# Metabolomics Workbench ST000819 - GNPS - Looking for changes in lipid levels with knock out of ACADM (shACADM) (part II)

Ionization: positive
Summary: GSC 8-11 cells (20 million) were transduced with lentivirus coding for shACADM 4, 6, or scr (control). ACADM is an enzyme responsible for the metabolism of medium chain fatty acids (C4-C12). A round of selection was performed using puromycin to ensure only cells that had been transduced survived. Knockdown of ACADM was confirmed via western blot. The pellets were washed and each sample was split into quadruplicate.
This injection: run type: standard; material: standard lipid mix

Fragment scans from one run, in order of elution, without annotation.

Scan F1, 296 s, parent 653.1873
#m/z	Height [%]
59.0639	22
413.2611	4
504.9623	7
528.9505	6
529.8623	1
548.8516	7
565.0491	13
575.1571	4
590.9752	13
653.1915	100

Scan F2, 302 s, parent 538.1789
#m/z	Height [%]
73.0487	5
147.0654	4
207.0328	14
209.0465	8
221.0860	14
223.0634	25
267.0002	23
281.0515	46
283.0482	5
297.0869	8
299.0621	4
324.9846	4
341.0194	28
355.0668	96
357.0882	18
371.0977	5
417.0324	7
429.0885	60
431.1010	9
497.2877	6
505.1071	8
521.1261	7
521.1469	9
538.1753	100

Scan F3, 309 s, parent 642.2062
#m/z	Height [%]
221.0837	2
223.0614	5
237.0788	9
266.9975	5
281.0511	9
297.0807	4
341.0162	7
355.0676	50
371.1007	32
429.0906	8
445.1179	15
563.0626	2
577.1232	3
582.1516	2
593.1553	13
642.2029	100

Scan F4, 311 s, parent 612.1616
#m/z	Height [%]
207.0316	11
223.0627	27
266.9979	5
281.0502	100
297.0815	67
299.0607	11
355.0690	77
371.1002	5
373.0788	9
595.1337	29
612.1603	60

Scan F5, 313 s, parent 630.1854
#m/z	Height [%]
207.0298	5
223.0634	17
266.9993	11
281.0500	16
297.0856	7
341.0092	4
355.0663	45
356.0718	4
357.0619	4
369.9198	3
371.0984	67
372.1099	3
373.0985	9
429.0891	5
431.0734	4
445.1176	7
447.1132	3
507.8698	5
552.3045	3
613.1464	3
630.1839	100

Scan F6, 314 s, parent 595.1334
#m/z	Height [%]
207.0307	6
223.0624	15
266.9974	7
281.0489	100
297.0802	64
299.0580	9
355.0704	71
371.0993	13
373.0782	6
595.1287	31

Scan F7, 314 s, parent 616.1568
#m/z	Height [%]
207.0325	3
208.0323	2
209.0298	4
223.0621	7
224.0627	5
225.0588	10
226.0609	4
227.0538	2
268.9927	2
281.0487	14
282.0491	13
283.0481	38
284.0479	11
285.0453	14
297.0805	10
298.0802	8
299.0789	28
300.0805	8
301.0729	13
355.0674	7
356.0694	8
357.0658	35
358.0656	15
359.0643	23
373.0963	3
374.0859	2
375.0847	6
377.0760	2
599.1301	29
616.1567	100

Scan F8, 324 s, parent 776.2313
#m/z	Height [%]
223.0631	14
266.9984	11
281.0505	36
297.0817	15
341.0174	29
355.0689	69
371.1002	87
389.1108	7
415.0353	6
429.0877	48
445.1191	53
503.1063	35
519.1377	13
741.1918	36
776.2272	100

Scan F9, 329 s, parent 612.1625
#m/z	Height [%]
207.0326	10
223.0620	22
266.9991	7
281.0497	59
297.0812	32
299.0604	6
355.0674	71
371.1003	15
373.0800	6
415.0306	3
489.0507	3
595.1307	27
612.1584	100

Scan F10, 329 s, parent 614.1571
#m/z	Height [%]
207.0331	5
209.0273	2
223.0627	10
224.0654	2
224.0777	1
225.0581	4
225.0687	1
266.9991	2
267.0071	1
268.9934	2
281.0501	18
282.0499	8
283.0486	19
297.0806	11
298.0796	3
299.0753	13
301.0575	3
341.0153	3
355.0691	21
356.0688	9
357.0661	28
371.1046	3
372.1025	1
373.0967	10
375.0801	2
429.0882	4
476.9926	3
491.0335	2
507.0860	6
551.9410	1
565.0861	3
579.3652	3
597.1338	26
597.3846	1
597.4381	1
614.1608	100

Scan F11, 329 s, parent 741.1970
#m/z	Height [%]
147.0579	8
221.0853	34
281.0516	60
281.0686	14
295.1077	5
327.9709	7
341.0231	34
355.0669	35
429.0773	21
429.0923	28
429.1113	6
503.1020	100
503.1280	10
725.1553	8
741.1886	96

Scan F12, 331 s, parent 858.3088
#m/z	Height [%]
83.0870	1
88.1168	2
100.1134	10
135.0616	4
197.0763	4
209.0788	7
522.9721	6
534.9362	1
534.9728	18
596.9681	4
596.9905	6
673.0273	7
673.0561	3
685.0521	29
735.0573	1
747.0716	4
751.0979	9
763.0966	3
795.3702	1
796.0848	2
796.3986	2
823.1816	1
858.3055	100

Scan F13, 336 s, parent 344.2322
#m/z	Height [%]
88.1133	5
98.9840	11
133.0843	6
152.0615	4
174.9921	8
215.0201	9
233.0393	4
250.9984	10
251.0450	8
309.1979	6
327.0078	30
327.0771	100
327.2009	24
344.2305	21

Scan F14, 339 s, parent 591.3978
#m/z	Height [%]
59.0644	11
533.3490	100
591.3970	48

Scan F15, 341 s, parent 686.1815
#m/z	Height [%]
223.0631	8
266.9979	10
281.0500	15
297.0813	6
341.0166	8
355.0687	74
371.0998	67
373.0793	3
429.0875	11
445.1188	6
686.1801	100

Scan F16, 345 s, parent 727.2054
#m/z	Height [%]
59.0637	14
74.1021	1
336.1260	2
414.3341	2
434.9431	2
560.9315	1
602.9409	1
646.8959	1
664.9732	2
665.0565	3
667.0071	2
667.0745	1
682.9959	2
710.1994	1
710.5154	1
727.2037	100

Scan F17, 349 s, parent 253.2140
#m/z	Height [%]
59.0575	9
59.0679	6
67.0570	25
81.0687	10
81.0735	5
95.0865	11
119.0901	9
126.0712	25
127.0588	9
134.8879	13
147.1177	14
151.0242	7
151.0806	10
169.1158	22
194.0895	6
211.1071	4
211.1296	4
211.1470	8
234.9297	17
235.1331	17
235.1683	17
235.1969	4
236.1728	100

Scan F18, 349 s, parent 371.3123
#m/z	Height [%]
59.0637	100
59.0857	4
71.0898	8
88.1148	25
111.0448	8
129.0558	30
147.0707	10
185.1391	5
241.1781	8
259.1908	17
268.2550	15
277.1718	6
336.2517	5
353.2701	7
354.2054	34
354.2457	5
354.2948	9
354.3208	5
354.3681	7
371.3136	82

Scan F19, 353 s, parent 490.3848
#m/z	Height [%]
83.0865	2
88.1149	3
100.1131	44
149.0232	2
391.2889	2
455.3351	5
455.3672	3
473.2809	2
473.3838	2
490.3873	100

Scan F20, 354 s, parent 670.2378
#m/z	Height [%]
221.0826	5
266.9986	8
281.0502	12
341.0198	9
355.0680	93
371.0992	24
429.0895	6
445.1173	11
577.1268	7
593.1560	33
670.2386	100

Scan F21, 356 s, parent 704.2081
#m/z	Height [%]
207.0318	2
223.0625	8
266.9955	6
281.0495	10
297.0822	4
341.0171	10
355.0675	40
371.0994	49
429.0884	13
445.1177	20
704.2050	100

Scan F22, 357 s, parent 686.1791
#m/z	Height [%]
223.0623	10
266.9977	14
281.0497	19
297.0819	8
355.0688	100
371.1002	100
373.0792	5
429.0877	8
686.1797	99

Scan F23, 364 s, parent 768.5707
#m/z	Height [%]
88.1136	9
556.4965	8
680.4956	18
739.5678	63
740.5706	8
768.5728	100

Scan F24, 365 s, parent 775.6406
#m/z	Height [%]
184.0726	21
717.5857	100
775.6394	17

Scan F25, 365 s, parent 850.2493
#m/z	Height [%]
221.0836	6
223.0629	13
266.9980	12
281.0503	31
297.0816	14
341.0166	29
355.0679	89
371.0994	92
389.1108	4
415.0348	6
429.0871	52
445.1180	65
503.1058	22
519.1368	14
577.1231	11
593.1538	4
815.2083	50
850.2426	100

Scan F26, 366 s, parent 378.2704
#m/z	Height [%]
86.1017	2
95.0902	1
104.1003	2
118.9212	2
136.9316	3
162.9471	17
222.0220	7
240.0262	2
246.1540	3
256.9724	2
259.1538	4
264.2707	11
279.0912	1
369.2660	29
378.2711	100

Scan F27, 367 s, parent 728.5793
#m/z	Height [%]
184.0735	28
556.5049	22
680.4957	38
717.5882	100
728.5717	25

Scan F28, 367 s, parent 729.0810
#m/z	Height [%]
184.0723	47
185.0772	4
556.5050	22
557.5071	15
680.4975	33
681.4985	28
717.5851	97
718.5894	100
729.0758	49

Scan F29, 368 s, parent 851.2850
#m/z	Height [%]
221.0833	6
223.0624	12
224.0631	5
266.9986	11
267.9981	5
281.0500	28
282.0504	17
297.0793	12
298.0833	6
341.0161	26
342.0179	20
355.0687	100
356.0693	78
371.0996	85
372.1008	89
415.0357	4
416.0362	4
429.0868	37
430.0877	41
445.1180	44
446.1188	53
503.1022	11
504.1048	19
519.1371	7
520.1343	13
577.1229	5
578.1220	11
816.2103	78

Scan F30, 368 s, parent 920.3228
#m/z	Height [%]
88.0768	2
88.1135	22
355.0734	6
596.9863	3
663.1865	2
740.5693	10
747.0514	2
747.0765	2
826.5184	10
885.2173	5
885.2488	9
886.5589	4
890.0609	1
890.5073	5
903.5692	3
920.3182	100

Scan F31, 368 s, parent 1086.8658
#m/z	Height [%]
184.0728	8
680.5009	8
717.5845	100
718.5889	4
739.5697	49
740.5885	5
1086.8604	55

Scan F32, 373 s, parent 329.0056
#m/z	Height [%]
59.0624	19
88.1142	12
98.9851	100
101.1163	5
102.1251	7
165.0049	6
174.9919	44
176.9852	30
180.9765	5
181.0486	6
186.1090	4
240.1831	6
242.1492	4
250.9901	8
251.0028	11
252.9948	41
262.9973	7
268.2643	5
269.0248	4
269.0781	4
269.1987	6
270.1369	9
271.1539	4
276.2005	6
276.2122	7
287.1859	4
294.2143	16
294.2362	5
312.1432	6
312.1877	7
312.2191	29
312.2925	5
329.0040	97

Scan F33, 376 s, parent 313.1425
#m/z	Height [%]
59.0632	6
91.0551	77
149.0204	100
205.0826	36
239.0692	7
295.2288	5
296.1945	13
296.2235	14

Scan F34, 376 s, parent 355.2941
#m/z	Height [%]
59.0634	100
88.1142	11
101.0611	10
102.1337	17
142.0932	9
143.1551	9
267.0040	12
295.2008	8
299.1662	13
303.9091	17
313.2446	13
338.2180	67
338.3367	22

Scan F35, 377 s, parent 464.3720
#m/z	Height [%]
74.0986	60
149.0201	5
171.1320	4
343.0249	4
391.2847	3
417.3349	7
431.0779	7
447.0831	3
464.3666	100

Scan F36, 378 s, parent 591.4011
#m/z	Height [%]
59.0644	10
533.3491	100
591.3969	65

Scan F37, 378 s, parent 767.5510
#m/z	Height [%]
580.5344	38
581.5353	30
582.5406	100
767.5482	96

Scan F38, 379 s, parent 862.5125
#m/z	Height [%]
445.1993	8
532.2335	24
715.4531	53
802.4819	100
862.5148	11

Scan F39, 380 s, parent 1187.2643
#m/z	Height [%]
194.9929	1
579.5262	6
699.4795	2
773.4990	3
773.5349	1
773.5608	2
774.5338	9
775.5278	1
786.5155	14
786.5427	8
795.5217	3
808.5120	1
809.4955	1
1187.2570	100

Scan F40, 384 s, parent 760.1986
#m/z	Height [%]
223.0617	5
266.9980	4
281.0495	8
297.0833	3
341.0167	9
355.0685	38
371.0998	41
429.0851	16
445.1172	16
760.1968	100
